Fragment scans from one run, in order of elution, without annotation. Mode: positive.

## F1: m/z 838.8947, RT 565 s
DOMINANT [above 50% of base peak] at m/z 430.915.
INTERMEDIATE [10-50%] at m/z 760.835	720.888	706.755	705.238	704.815	635.543	583.968	569.895	561.234	540.889	498.904	495.302	456.841	439.888	432.395	431.919	404.920	363.935	363.198	362.923	294.948	267.120	226.947	207.108	198.961	174.938	158.962.

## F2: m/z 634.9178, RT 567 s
DOMINANT [above 50% of base peak] at m/z 226.951.
INTERMEDIATE [10-50%] at m/z 294.930	158.962.
MINOR [below 10%] at m/z 631.566	599.923	596.491	502.869	496.996	487.410	442.334	439.217	430.907	393.309	383.237	374.879	362.920	343.232	317.124	293.029	277.096	267.120	257.148	231.014	227.948	225.940	197.085	159.974	150.124.

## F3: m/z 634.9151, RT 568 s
DOMINANT [above 50% of base peak] at m/z 226.950.
INTERMEDIATE [10-50%] at m/z 631.462	235.159	158.965	150.920	90.982.
MINOR [below 10%] at m/z 631.498	598.885	567.419	534.475	531.379	475.389	462.345	456.824	453.004	430.919	428.852	379.246	375.322	363.856	318.895	278.237	277.173	263.127	252.873	227.951	224.974	141.927.

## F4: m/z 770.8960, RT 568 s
DOMINANT [above 50% of base peak] at m/z 226.952.
INTERMEDIATE [10-50%] at m/z 612.836	498.887	441.296	431.915	430.909	413.257	362.927	228.950.
MINOR [below 10%] at m/z 706.840	642.834	610.754	592.817	572.850	476.866	431.204	416.853	411.272	345.215	336.934	294.939	293.864	286.945	243.940	192.916	169.122	160.964	158.963.

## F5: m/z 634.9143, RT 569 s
DOMINANT [above 50% of base peak] at m/z 226.951.
INTERMEDIATE [10-50%] at m/z 498.900	393.153	362.925	277.169	263.137	226.886	200.952	158.961	122.062.
MINOR [below 10%] at m/z 633.171	631.590	566.788	560.730	498.820	456.841	440.932	430.916	429.412	394.294	385.085	382.302	360.855	320.877	294.937	227.948	222.976	189.090.

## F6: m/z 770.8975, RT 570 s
DOMINANT [above 50% of base peak] at m/z 430.911	362.926	226.950.
INTERMEDIATE [10-50%] at m/z 712.555	634.887	590.914	579.839	556.891	531.300	498.834	484.882	443.217	437.188	424.908	413.273	411.958	386.172	339.257	336.915	323.159	294.944	284.909	228.956	227.958	223.142	200.957	158.966	90.974.

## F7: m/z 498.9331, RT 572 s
DOMINANT [above 50% of base peak] at m/z 158.963.
INTERMEDIATE [10-50%] at m/z 226.953	90.974.
MINOR [below 10%] at m/z 497.314	496.826	479.232	442.019	434.893	427.323	381.162	364.170	307.222	294.942	252.876	231.062	211.212	184.891	159.966.

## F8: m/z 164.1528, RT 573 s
DOMINANT [above 50% of base peak] at m/z 135.103	134.096.
INTERMEDIATE [10-50%] at m/z 162.125	136.106.
MINOR [below 10%] at m/z 150.120	149.117	148.110	146.098	137.082	128.057	122.088	121.087	120.082	119.073	107.084	106.063	105.061	93.068.

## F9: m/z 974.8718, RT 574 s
DOMINANT [above 50% of base peak] at m/z 226.948.
INTERMEDIATE [10-50%] at m/z 932.826	892.712	832.763	796.604	770.853	703.870	702.875	702.860	699.205	634.879	634.801	613.428	608.882	566.886	527.994	525.267	498.901	491.876	431.928	430.914	399.107	363.924	362.926	310.903	268.941	227.970	158.962.

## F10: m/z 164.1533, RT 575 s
DOMINANT [above 50% of base peak] at m/z 135.103.
INTERMEDIATE [10-50%] at m/z 149.119	148.110	146.092	136.106	134.095	121.089	120.080.
MINOR [below 10%] at m/z 162.129	150.118	144.086	137.101	133.086	130.959	126.075	122.096	107.072	106.062	103.053	91.052.

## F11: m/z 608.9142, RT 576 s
DOMINANT [above 50% of base peak] at m/z 200.951.
INTERMEDIATE [10-50%] at m/z 605.305	556.847	544.332	540.809	476.864	446.919	434.913	408.213	407.301	339.054	337.942	336.924	336.151	320.220	305.159	294.938	270.984	268.962	268.939	249.158	243.954	228.957	226.967	202.991	158.962	132.987	107.080.

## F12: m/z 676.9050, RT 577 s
DOMINANT [above 50% of base peak] at m/z 200.951.
INTERMEDIATE [10-50%] at m/z 674.482	595.795	574.784	544.449	507.784	498.855	481.229	473.896	473.229	404.914	362.913	360.846	337.864	336.928	335.243	317.115	310.985	306.906	294.941	294.098	266.985	265.957	226.951	208.943	201.961	197.982	183.954.

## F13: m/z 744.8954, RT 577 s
DOMINANT [above 50% of base peak] at m/z 336.928	200.953.
INTERMEDIATE [10-50%] at m/z 743.331	742.501	741.498	732.691	721.812	636.841	589.226	588.308	540.925	472.757	438.890	430.905	408.503	404.913	376.324	362.922	358.891	341.073	338.941	337.933	270.977	268.969	265.965	226.957	201.960	171.140.

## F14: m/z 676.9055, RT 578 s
DOMINANT [above 50% of base peak] at m/z 336.925	200.951.
INTERMEDIATE [10-50%] at m/z 674.503	642.445	642.389	598.860	453.110	405.846	404.910	393.303	280.902	270.977	265.968	243.940	226.957	203.206	201.960	135.000.
MINOR [below 10%] at m/z 675.305	505.340	493.121	472.893	442.865	400.901	338.924	337.933	259.088	158.962.

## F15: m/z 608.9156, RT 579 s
DOMINANT [above 50% of base peak] at m/z 200.951.
INTERMEDIATE [10-50%] at m/z 557.825	336.924	270.978	269.132	266.915	197.971	183.071	165.088	163.107	158.964	151.147	139.070	106.954.
MINOR [below 10%] at m/z 538.817	475.232	426.825	381.178	340.174	335.219	333.214	332.876	317.251	300.902	268.935	265.966	226.947	202.950.

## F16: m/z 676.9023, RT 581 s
DOMINANT [above 50% of base peak] at m/z 472.911	336.925.
INTERMEDIATE [10-50%] at m/z 674.467	657.820	642.374	608.865	589.406	544.454	514.887	476.435	473.905	470.986	461.878	430.923	406.937	404.911	341.185	337.998	337.931	321.277	317.127	285.117	265.960	226.951	200.951	158.963	135.055	115.076.

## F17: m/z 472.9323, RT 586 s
DOMINANT [above 50% of base peak] at m/z 200.953.
INTERMEDIATE [10-50%] at m/z 471.340	470.376	407.149	399.185	360.223	359.234	334.858	309.157	287.174	247.124	244.873	203.995	200.976	175.114	158.963	137.096	135.001.
MINOR [below 10%] at m/z 471.262.

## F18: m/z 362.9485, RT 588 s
DOMINANT [above 50% of base peak] at m/z 158.963.
INTERMEDIATE [10-50%] at m/z 358.859	249.156	249.134	240.059	232.067	230.062	226.950	160.955	160.007	90.987.
MINOR [below 10%] at m/z 361.185.

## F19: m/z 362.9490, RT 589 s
DOMINANT [above 50% of base peak] at m/z 226.949	158.963.
INTERMEDIATE [10-50%] at m/z 361.329	361.269	349.169	317.199	305.120	303.152	260.125	227.958	194.998	149.122	144.090	119.086	116.993	90.978.
MINOR [below 10%] at m/z 295.091.

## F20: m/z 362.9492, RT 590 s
DOMINANT [above 50% of base peak] at m/z 158.963.
INTERMEDIATE [10-50%] at m/z 361.242	361.208	361.152	359.980	305.214	293.132	247.172	240.062	234.062	230.063	227.961	226.948	162.035	161.018	159.974	149.029	90.976.

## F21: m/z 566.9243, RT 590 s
DOMINANT [above 50% of base peak] at m/z 226.951	158.965.
INTERMEDIATE [10-50%] at m/z 565.341	294.940.
MINOR [below 10%] at m/z 565.256	564.428	564.390	563.852	460.807	434.912	366.893	363.922	321.157	321.103	296.964	295.046	261.108	253.869	243.929	235.126	228.960	227.954	225.163	195.090	184.889	164.078	162.052	135.005.

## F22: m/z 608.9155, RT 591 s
DOMINANT [above 50% of base peak] at m/z 200.953.
INTERMEDIATE [10-50%] at m/z 576.387	415.368	404.915	342.890	337.926	336.925	334.215	298.915	270.978	268.959	253.104	252.874	226.953	205.079.
MINOR [below 10%] at m/z 607.333	606.107	520.849	506.837	502.884	434.920	381.257	379.891	362.923	245.944	237.132	197.972	158.959.

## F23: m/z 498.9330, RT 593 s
DOMINANT [above 50% of base peak] at m/z 497.397	226.952	158.963.
INTERMEDIATE [10-50%] at m/z 343.266	227.949	191.067	90.975.
MINOR [below 10%] at m/z 497.290	497.259	496.323	456.303	455.321	434.875	429.306	369.998	330.178	315.150	293.135	290.202	252.877	230.927	225.077	201.073	181.091	176.968	162.941	161.038	101.057.

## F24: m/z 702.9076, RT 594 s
DOMINANT [above 50% of base peak] at m/z 226.951.
INTERMEDIATE [10-50%] at m/z 535.757	430.909	362.929	294.941	158.962.
MINOR [below 10%] at m/z 665.522	568.525	554.458	500.887	491.833	475.421	437.872	436.886	432.918	430.759	399.310	363.925	311.142	263.106	254.103	242.913	227.952	225.106	216.929	193.022	136.006	109.103.

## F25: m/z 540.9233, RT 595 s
DOMINANT [above 50% of base peak] at m/z 200.951.
INTERMEDIATE [10-50%] at m/z 539.324	539.255	538.248	494.384	471.334	362.951	336.979	294.859	283.183	278.195	271.980	252.912	251.127	243.935	226.946	216.921	177.088	158.966	135.001	133.992.
MINOR [below 10%] at m/z 525.169	407.272	399.204	374.896	263.168	203.122	159.974.

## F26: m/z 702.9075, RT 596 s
DOMINANT [above 50% of base peak] at m/z 226.953.
INTERMEDIATE [10-50%] at m/z 430.912	362.930	296.998	294.942	227.950	158.961.
MINOR [below 10%] at m/z 685.811	572.838	520.850	505.862	438.860	425.140	398.869	375.983	363.925	360.914	335.848	295.163	273.163	268.121	265.974	229.816	217.035	216.923	200.956	197.972	107.963.

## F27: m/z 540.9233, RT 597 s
DOMINANT [above 50% of base peak] at m/z 200.953.
INTERMEDIATE [10-50%] at m/z 539.333	539.162	293.170	281.204	267.036	263.116	226.950	201.952	161.021	158.968	135.000	90.977.
MINOR [below 10%] at m/z 538.580	537.108	502.796	385.236	362.852	360.846	282.072	270.993	269.850	268.942	252.884	227.952	202.948	184.889	122.930.

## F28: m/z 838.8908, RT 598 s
DOMINANT [above 50% of base peak] at m/z 430.913	362.921	226.952.
INTERMEDIATE [10-50%] at m/z 830.856	726.112	637.872	627.540	583.886	566.879	501.874	498.898	482.838	472.890	451.911	425.125	419.347	364.934	363.941	342.955	310.923	294.932	294.850	270.972	265.979	246.946	228.953	158.960	106.945.

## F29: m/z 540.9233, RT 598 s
DOMINANT [above 50% of base peak] at m/z 200.950.
INTERMEDIATE [10-50%] at m/z 539.418	539.275	539.187	538.854	538.388	525.234	445.125	378.900	336.850	320.849	314.139	310.867	309.213	263.134	231.069	223.095	203.027	198.995	197.974	158.958	140.956	135.001	133.000	129.992	127.037	107.086.
MINOR [below 10%] at m/z 456.309.

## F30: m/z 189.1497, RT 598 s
DOMINANT [above 50% of base peak] at m/z 134.094.
INTERMEDIATE [10-50%] at m/z 160.109	159.090	150.116	149.119	148.114	144.080	135.102	133.074	130.963	128.964	117.070	115.050	107.086	105.069	98.965.
MINOR [below 10%] at m/z 174.115	171.100	131.065.

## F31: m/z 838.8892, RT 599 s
DOMINANT [above 50% of base peak] at m/z 430.909	226.949.
INTERMEDIATE [10-50%] at m/z 809.786	726.281	646.818	634.889	633.284	608.878	596.965	566.881	528.883	500.896	498.900	490.863	484.850	480.194	443.928	441.299	431.916	393.210	379.923	379.287	373.164	362.922	294.934	200.950	174.939	158.961.

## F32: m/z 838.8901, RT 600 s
DOMINANT [above 50% of base peak] at m/z 430.913	226.952.
INTERMEDIATE [10-50%] at m/z 799.857	772.609	702.852	566.881	498.975	498.900	430.458	377.397	362.930	354.897	294.939	158.959.
MINOR [below 10%] at m/z 774.513	766.833	709.820	709.417	634.878	527.822	496.816	459.894	431.946	431.892	393.301	273.176	230.961	200.950.

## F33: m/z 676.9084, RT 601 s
DOMINANT [above 50% of base peak] at m/z 336.926	200.952.
INTERMEDIATE [10-50%] at m/z 610.850	555.509	472.917	436.882	427.169	406.959	389.313	378.906	337.933	337.103	296.193	294.934	270.978	268.930	265.957	239.957	226.953	221.976	202.954	201.955	193.086	158.965	134.998.
MINOR [below 10%] at m/z 338.926	298.960	281.147.

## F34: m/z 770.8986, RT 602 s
DOMINANT [above 50% of base peak] at m/z 226.952.
INTERMEDIATE [10-50%] at m/z 650.877	498.903	453.851	431.928	430.915	404.907	362.929	294.942	158.967.
MINOR [below 10%] at m/z 727.337	702.809	641.865	572.869	526.842	518.882	500.912	499.911	494.853	479.254	447.328	366.902	347.251	336.921	242.924	229.157	218.919	159.970.

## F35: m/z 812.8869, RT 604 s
DOMINANT [above 50% of base peak] at m/z 226.949.
INTERMEDIATE [10-50%] at m/z 752.800	747.534	744.159	741.013	736.784	711.283	634.862	608.868	541.053	540.891	540.794	532.867	474.954	472.907	455.311	406.942	404.914	403.945	381.296	362.924	336.935	294.932	270.978	265.964	200.954	174.949	158.961.

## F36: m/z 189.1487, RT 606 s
DOMINANT [above 50% of base peak] at m/z 149.118	134.096.
INTERMEDIATE [10-50%] at m/z 174.115	173.112	160.092	159.089	158.098	150.120	148.110	146.084	135.102	132.957	132.073	121.086	119.080	118.969.
MINOR [below 10%] at m/z 175.117	172.110	148.158	135.070.

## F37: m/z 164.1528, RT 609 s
DOMINANT [above 50% of base peak] at m/z 135.103	134.096.
INTERMEDIATE [10-50%] at m/z 150.127	149.116	146.098	121.085	120.080.
MINOR [below 10%] at m/z 162.125	149.085	148.112	147.101	137.173	137.114	136.106	133.088	122.086	110.062	107.084	105.059	95.070.

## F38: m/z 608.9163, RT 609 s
DOMINANT [above 50% of base peak] at m/z 200.951.
INTERMEDIATE [10-50%] at m/z 336.925	336.839	226.952	158.962.
MINOR [below 10%] at m/z 605.385	556.840	538.814	532.233	491.448	467.176	455.881	430.915	404.919	398.868	379.905	378.929	313.974	310.917	271.975	268.945	265.963	227.955	216.920	201.957	179.071	157.079	130.988.

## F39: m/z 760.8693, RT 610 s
DOMINANT [above 50% of base peak] at m/z 226.953.
INTERMEDIATE [10-50%] at m/z 758.540	758.011	660.248	622.799	600.835	540.788	523.267	511.151	489.891	487.412	480.860	431.932	430.927	421.913	420.885	363.405	362.928	352.897	308.189	298.980	294.941	285.098	268.968	267.071	216.927	200.950	158.961.

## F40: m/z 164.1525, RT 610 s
DOMINANT [above 50% of base peak] at m/z 135.103	134.097.
INTERMEDIATE [10-50%] at m/z 149.119	148.115	136.109	120.080.
MINOR [below 10%] at m/z 150.124	147.099	146.094	137.131	137.000	136.861	124.074	121.083	120.046	118.066	117.056	116.063	109.076	108.083	106.064	105.022	103.057	92.048	91.052.

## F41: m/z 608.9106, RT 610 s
DOMINANT [above 50% of base peak] at m/z 336.927	200.951.
INTERMEDIATE [10-50%] at m/z 608.907	576.381	472.911	434.895	404.914	270.976	265.960	259.047	226.953	135.012.
MINOR [below 10%] at m/z 579.889	545.380	541.331	515.887	472.955	423.204	409.165	407.271	362.926	337.922	336.726	277.946	249.156	197.983	174.936	158.964.

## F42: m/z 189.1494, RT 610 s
DOMINANT [above 50% of base peak] at m/z 134.097.
INTERMEDIATE [10-50%] at m/z 160.112	150.126	149.117	148.113	135.103	128.963	118.067.
MINOR [below 10%] at m/z 174.118	171.093	158.087	150.100	146.097	134.125	133.069	122.970	106.061.

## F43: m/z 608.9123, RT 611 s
DOMINANT [above 50% of base peak] at m/z 336.927	226.950	200.950.
INTERMEDIATE [10-50%] at m/z 588.041	535.429	447.903	437.173	430.928	417.370	404.916	398.841	338.963	337.922	305.165	296.947	293.135	273.982	270.969	268.952	265.960	251.133	236.976	236.131	222.974	163.070	158.966	135.056	90.989.

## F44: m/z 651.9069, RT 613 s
DOMINANT [above 50% of base peak] at m/z 226.950.
INTERMEDIATE [10-50%] at m/z 649.423	648.461	648.233	540.900	530.915	446.939	362.923	350.906	336.925	311.921	308.908	294.939	270.985	263.118	243.938	242.841	239.962	228.962	202.999	200.950	193.068	158.958	135.007	132.998	107.967.
MINOR [below 10%] at m/z 379.928	174.953.

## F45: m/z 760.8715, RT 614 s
DOMINANT [above 50% of base peak] at m/z 226.952.
INTERMEDIATE [10-50%] at m/z 630.530	627.909	626.845	625.861	610.920	608.871	558.837	556.858	548.987	501.482	490.862	489.891	488.865	486.916	486.351	472.900	421.921	420.884	419.963	362.940	352.891	313.142	294.941	239.124	200.945	193.093	158.960.

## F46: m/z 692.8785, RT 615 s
DOMINANT [above 50% of base peak] at m/z 226.949.
INTERMEDIATE [10-50%] at m/z 629.456	625.293	571.506	507.825	474.855	452.880	422.876	404.911	374.902	362.919	355.263	355.015	352.894	349.271	336.930	284.932	282.178	268.957	258.995	251.135	226.987	216.927	201.959	200.951	158.960	154.048	109.066.

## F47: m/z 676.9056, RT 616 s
DOMINANT [above 50% of base peak] at m/z 404.916	336.925	226.951	200.951.
INTERMEDIATE [10-50%] at m/z 674.591	616.512	576.882	571.498	540.879	540.205	514.896	498.890	472.903	447.893	446.921	430.915	409.160	409.051	406.945	405.907	401.930	337.934	271.129	265.966	252.870	251.132	228.956	197.076.

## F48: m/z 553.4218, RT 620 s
DOMINANT [above 50% of base peak] at m/z 313.178.
INTERMEDIATE [10-50%] at m/z 551.641	551.606	551.351	550.619	550.574	462.354	450.221	434.882	424.277	349.146	337.069	315.169	314.173	312.171	310.188	306.218	300.913	280.993	280.149	268.932	263.196	226.951	216.924	200.945	148.939	137.031	129.986.

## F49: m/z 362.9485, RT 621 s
DOMINANT [above 50% of base peak] at m/z 158.964.
INTERMEDIATE [10-50%] at m/z 361.250	361.220	361.125	345.160	293.026	275.192	275.126	270.302	255.174	251.105	242.055	240.050	234.787	230.088	230.066	227.955	226.951	159.964	158.916	90.976.
MINOR [below 10%] at m/z 305.155.

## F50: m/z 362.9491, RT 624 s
DOMINANT [above 50% of base peak] at m/z 158.962.
INTERMEDIATE [10-50%] at m/z 361.209	344.250	276.229	241.039	240.049	232.053	228.038	227.027	226.953	162.909	161.025	159.963	123.115	90.977.

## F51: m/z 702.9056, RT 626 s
DOMINANT [above 50% of base peak] at m/z 226.951.
INTERMEDIATE [10-50%] at m/z 430.917	362.926	158.962.
MINOR [below 10%] at m/z 700.312	679.108	634.847	519.165	514.870	514.080	488.880	473.197	404.905	362.854	358.859	352.221	332.946	294.942	280.896	243.939	231.085	228.950	227.966	219.139	200.951	147.010	132.989	125.129.

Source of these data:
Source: Acropora yongei
Acquired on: maXis
Study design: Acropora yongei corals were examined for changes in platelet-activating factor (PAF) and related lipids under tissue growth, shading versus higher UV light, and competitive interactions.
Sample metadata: material: coral tissue extract; extract: 70% methanol; method: C18 UPLC, positive ESI, maXis Q-TOF
Data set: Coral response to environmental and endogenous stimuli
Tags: coral, bleaching, growth, ontogeny
